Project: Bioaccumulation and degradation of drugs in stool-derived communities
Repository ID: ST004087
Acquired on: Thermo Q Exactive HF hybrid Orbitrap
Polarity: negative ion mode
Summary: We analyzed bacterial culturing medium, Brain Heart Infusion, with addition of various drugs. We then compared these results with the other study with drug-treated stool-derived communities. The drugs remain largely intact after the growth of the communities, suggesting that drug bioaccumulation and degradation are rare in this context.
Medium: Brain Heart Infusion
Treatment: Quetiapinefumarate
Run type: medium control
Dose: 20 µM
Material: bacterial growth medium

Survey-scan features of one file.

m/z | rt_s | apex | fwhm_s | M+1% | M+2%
197.895 | 175 | 3.7e5 | 2 | - | -
581.270 | 175 | 3.7e5 | 2 | - | -
559.238 | 175 | 3.6e5 | 5 | - | -
178.940 | 175 | 3.3e5 | 2 | - | -
191.035 | 175 | 3.3e5 | 3 | - | -
204.015 | 175 | 2.4e5 | 2 | - | -
412.883 | 175 | 2.4e5 | 2 | - | -
310.152 | 175 | 1.8e5 | 2 | - | -
355.102 | 175 | 1.8e5 | 2 | - | -
355.091 | 175 | 1.7e5 | 2 | - | -
322.045 | 175 | 1.3e6 | 2 | - | -
196.950 | 175 | 1.1e6 | 2 | - | -
303.131 | 175 | 7.4e5 | 3 | - | -
342.144 | 175 | 6.1e5 | 2 | - | -
420.022 | 175 | 5.4e5 | 2 | - | -
158.925 | 175 | 4.9e5 | 2 | - | -
401.108 | 175 | 4.8e5 | 2 | - | -
443.632 | 175 | 4.8e5 | 2 | 41 | -
294.928 | 175 | 4.8e5 | 2 | - | -
412.113 | 175 | 3.6e5 | 2 | - | -
216.928 | 175 | 3.5e5 | 2 | - | -
272.089 | 175 | 3.2e5 | 2 | - | -
264.147 | 175 | 2.9e5 | 2 | - | -
112.936 | 175 | 2.4e5 | 2 | - | -
364.066 | 175 | 2.1e5 | 2 | - | -
443.192 | 175 | 2.1e5 | 2 | - | -
97.238 | 175 | 2.0e5 | 2 | - | -
96.701 | 175 | 1.6e5 | 2 | - | -
191.071 | 176 | 7.7e5 | 3 | - | -
210.962 | 176 | 4.1e5 | 2 | - | -
376.136 | 176 | 3.2e5 | 3 | - | -
331.055 | 176 | 2.6e5 | 2 | - | -
178.884 | 176 | 2.4e5 | 2 | - | -
358.066 | 176 | 2.3e5 | 2 | - | -
277.033 | 176 | 1.9e5 | 2 | - | -
203.019 | 176 | 1.8e5 | 2 | - | -
314.906 | 176 | 1.8e5 | 2 | - | -
186.965 | 176 | 1.5e5 | 2 | - | -
300.060 | 176 | 1.4e5 | 2 | - | -
460.028 | 176 | 5.8e5 | 2 | - | -
199.001 | 176 | 3.8e5 | 1 | - | -
270.157 | 176 | 2.5e5 | 2 | - | -
332.110 | 176 | 1.9e5 | 5 | - | -
372.081 | 176 | 1.6e5 | 2 | - | -
274.105 | 176 | 1.2e6 | 3 | - | -
383.059 | 176 | 8.6e5 | 1 | - | -
369.058 | 176 | 7.9e5 | 1 | - | -
433.158 | 176 | 6.3e5 | 2 | - | -
300.049 | 176 | 5.4e5 | 2 | - | -
164.957 | 176 | 3.7e5 | 3 | - | -
297.083 | 176 | 3.2e5 | 2 | - | -
330.071 | 176 | 2.7e5 | 2 | - | -
248.078 | 176 | 2.6e5 | 2 | - | -
479.146 | 176 | 2.0e5 | 2 | - | -
445.193 | 177 | 1.4e6 | 2 | - | -
246.073 | 177 | 1.3e6 | 2 | - | -
190.072 | 177 | 7.2e5 | 4 | - | -
444.247 | 177 | 6.6e5 | 3 | 28 | -
268.055 | 177 | 6.1e5 | 1 | - | -
328.174 | 177 | 5.7e5 | 2 | - | -
420.174 | 177 | 5.5e5 | 2 | - | -
673.270 | 177 | 5.3e5 | 3 | 43 | -
362.121 | 177 | 4.6e5 | 4 | - | -
404.131 | 177 | 3.5e5 | 2 | - | -
307.115 | 177 | 2.5e5 | 3 | - | -
251.115 | 177 | 2.4e5 | 3 | - | -
379.136 | 177 | 2.3e5 | 3 | - | -
95.024 | 177 | 2.1e5 | 4 | - | -
375.152 | 177 | 1.8e5 | 3 | - | -
201.124 | 177 | 1.5e5 | 3 | - | -
174.101 | 177 | 1.6e6 | 2 | - | -
309.132 | 177 | 1.3e6 | 2 | - | -
308.099 | 177 | 1.3e6 | 3 | 14 | -
156.077 | 177 | 1.2e6 | 3 | - | -
188.067 | 177 | 1.2e6 | 2 | - | -
266.088 | 177 | 9.8e5 | 3 | - | -
259.105 | 177 | 9.3e5 | 3 | - | -
180.148 | 177 | 8.7e5 | 3 | - | -
567.334 | 177 | 7.1e5 | 2 | - | -
155.059 | 177 | 6.2e5 | 2 | - | -
619.306 | 177 | 5.8e5 | 2 | - | -
93.045 | 177 | 5.1e5 | 2 | - | -
110.072 | 177 | 3.2e5 | 3 | - | -
673.317 | 177 | 3.2e5 | 2 | - | -
430.231 | 177 | 3.1e5 | 3 | - | -
351.141 | 177 | 3.0e5 | 2 | - | -
262.105 | 177 | 2.5e5 | 4 | - | -
293.099 | 177 | 2.4e5 | 4 | - | -
531.279 | 177 | 2.3e5 | 3 | - | -
229.156 | 177 | 1.9e5 | 10 | - | -
137.035 | 177 | 1.8e5 | 3 | - | -
105.018 | 177 | 1.5e5 | 4 | - | -
220.082 | 177 | 1.5e5 | 4 | - | -
172.466 | 177 | 1.3e5 | 2 | - | -
515.284 | 177 | 1.3e5 | 3 | - | -
179.056 | 178 | 1.5e6 | 4 | 10 | -
373.209 | 178 | 1.5e6 | 3 | 17 | -
242.151 | 178 | 1.1e6 | 3 | 14 | -
292.115 | 178 | 9.9e5 | 2 | - | -
345.214 | 178 | 9.0e5 | 2 | 20 | -
162.040 | 178 | 7.7e5 | 2 | - | -
195.051 | 178 | 6.8e5 | 3 | - | -
239.115 | 178 | 6.3e5 | 2 | - | -
472.205 | 178 | 5.7e5 | 2 | - | -
325.162 | 178 | 5.3e5 | 2 | - | -
280.104 | 178 | 5.2e5 | 3 | - | -
236.077 | 178 | 4.2e5 | 5 | - | -
376.102 | 178 | 4.2e5 | 3 | - | -
505.179 | 178 | 3.9e5 | 3 | - | -
250.093 | 178 | 3.9e5 | 3 | - | -
372.225 | 178 | 3.8e5 | 3 | - | -
317.110 | 178 | 3.8e5 | 4 | - | -
387.152 | 178 | 3.3e5 | 3 | - | -
367.136 | 178 | 3.0e5 | 3 | - | -
301.188 | 178 | 3.0e5 | 5 | - | -
402.236 | 178 | 2.8e5 | 2 | - | -
165.040 | 178 | 2.7e5 | 3 | - | -
455.263 | 178 | 2.2e5 | 2 | - | -
429.247 | 178 | 2.1e5 | 3 | - | -
498.232 | 178 | 2.1e5 | 2 | - | -
416.216 | 178 | 2.0e5 | 3 | - | -
501.268 | 178 | 1.9e5 | 3 | - | -
135.029 | 178 | 1.8e5 | 3 | - | -
349.137 | 178 | 1.5e5 | 2 | - | -
211.083 | 178 | 1.4e6 | 2 | - | -
243.062 | 178 | 1.2e6 | 2 | - | -
215.067 | 178 | 1.2e6 | 2 | - | -
171.041 | 178 | 1.0e6 | 2 | - | -
287.173 | 178 | 9.3e5 | 2 | - | -
116.928 | 178 | 8.6e5 | 12 | - | -
388.147 | 178 | 7.0e5 | 2 | - | -
290.100 | 178 | 6.9e5 | 3 | - | -
492.294 | 178 | 5.9e5 | 2 | 24 | -
153.148 | 178 | 5.7e5 | 2 | - | -
423.163 | 178 | 5.5e5 | 3 | 52 | -
359.194 | 178 | 5.5e5 | 3 | - | -
406.220 | 178 | 5.4e5 | 3 | - | -
100.933 | 178 | 5.2e5 | 6 | - | -
289.116 | 178 | 5.2e5 | 2 | - | -
358.210 | 178 | 5.2e5 | 2 | - | -
320.110 | 178 | 4.9e5 | 3 | - | -
189.051 | 178 | 4.5e5 | 3 | - | -
146.095 | 178 | 4.4e5 | 2 | - | -
361.137 | 178 | 4.2e5 | 3 | - | -
460.242 | 178 | 3.9e5 | 3 | - | -
516.279 | 178 | 3.8e5 | 2 | - | -
388.220 | 178 | 3.8e5 | 2 | - | -
331.126 | 178 | 3.7e5 | 3 | - | -
382.174 | 178 | 3.5e5 | 2 | - | -
317.183 | 178 | 3.5e5 | 3 | - | -
133.050 | 178 | 3.4e5 | 3 | - | -
340.163 | 178 | 3.3e5 | 3 | - | -
305.018 | 178 | 3.2e5 | 2 | - | -
326.147 | 178 | 3.0e5 | 2 | - | -
276.084 | 178 | 2.8e5 | 4 | - | -
485.201 | 178 | 2.6e5 | 3 | - | -
420.236 | 178 | 2.6e5 | 3 | - | -
248.089 | 178 | 2.6e5 | 2 | - | -
444.174 | 178 | 2.5e5 | 2 | - | -
367.174 | 178 | 2.4e5 | 2 | - | -
432.174 | 178 | 2.4e5 | 2 | - | -
391.147 | 178 | 2.3e5 | 3 | - | -
814.795 | 178 | 2.2e5 | 3 | 74 | -
296.137 | 178 | 2.2e5 | 2 | - | -
395.131 | 178 | 2.0e5 | 3 | - | -
473.274 | 178 | 1.8e5 | 2 | - | -
368.158 | 178 | 1.8e5 | 2 | - | -
132.923 | 178 | 1.7e5 | 2 | - | -
425.180 | 178 | 1.6e5 | 2 | - | -
529.701 | 178 | 1.6e5 | 2 | - | -
432.247 | 178 | 1.5e5 | 2 | - | -
394.147 | 178 | 1.4e5 | 2 | - | -
460.224 | 179 | 7.3e5 | 2 | 24 | -
337.126 | 179 | 5.8e5 | 3 | - | -
245.089 | 179 | 3.2e5 | 2 | - | -
318.094 | 179 | 2.5e5 | 2 | - | -
357.104 | 179 | 2.1e5 | 3 | - | -
390.116 | 179 | 2.0e5 | 2 | - | -
428.226 | 179 | 1.9e5 | 2 | - | -
403.147 | 179 | 1.8e5 | 3 | - | -
479.200 | 179 | 1.7e5 | 3 | - | -
96.008 | 179 | 1.4e5 | 3 | - | -
318.167 | 179 | 1.4e5 | 2 | - | -
283.105 | 179 | 1.4e6 | 2 | 11 | -
497.102 | 179 | 4.6e5 | 2 | - | -
365.120 | 179 | 3.0e5 | 3 | - | -
187.108 | 179 | 1.8e5 | 7 | - | -
418.158 | 179 | 1.3e5 | 4 | - | -
294.083 | 179 | 1.2e6 | 3 | 10 | -
282.121 | 179 | 1.1e6 | 3 | 12 | -
491.164 | 179 | 1.0e6 | 3 | 23 | -
348.105 | 179 | 8.3e5 | 3 | 13 | -
519.158 | 179 | 3.8e5 | 2 | - | -
316.115 | 179 | 3.0e5 | 3 | - | -
242.078 | 179 | 2.9e5 | 3 | - | -
312.131 | 179 | 2.1e5 | 3 | - | -
306.095 | 179 | 1.6e5 | 2 | - | -
417.103 | 179 | 1.4e5 | 1 | - | -
245.126 | 180 | 9.7e5 | 2 | 9 | -
274.152 | 180 | 7.6e5 | 2 | - | -
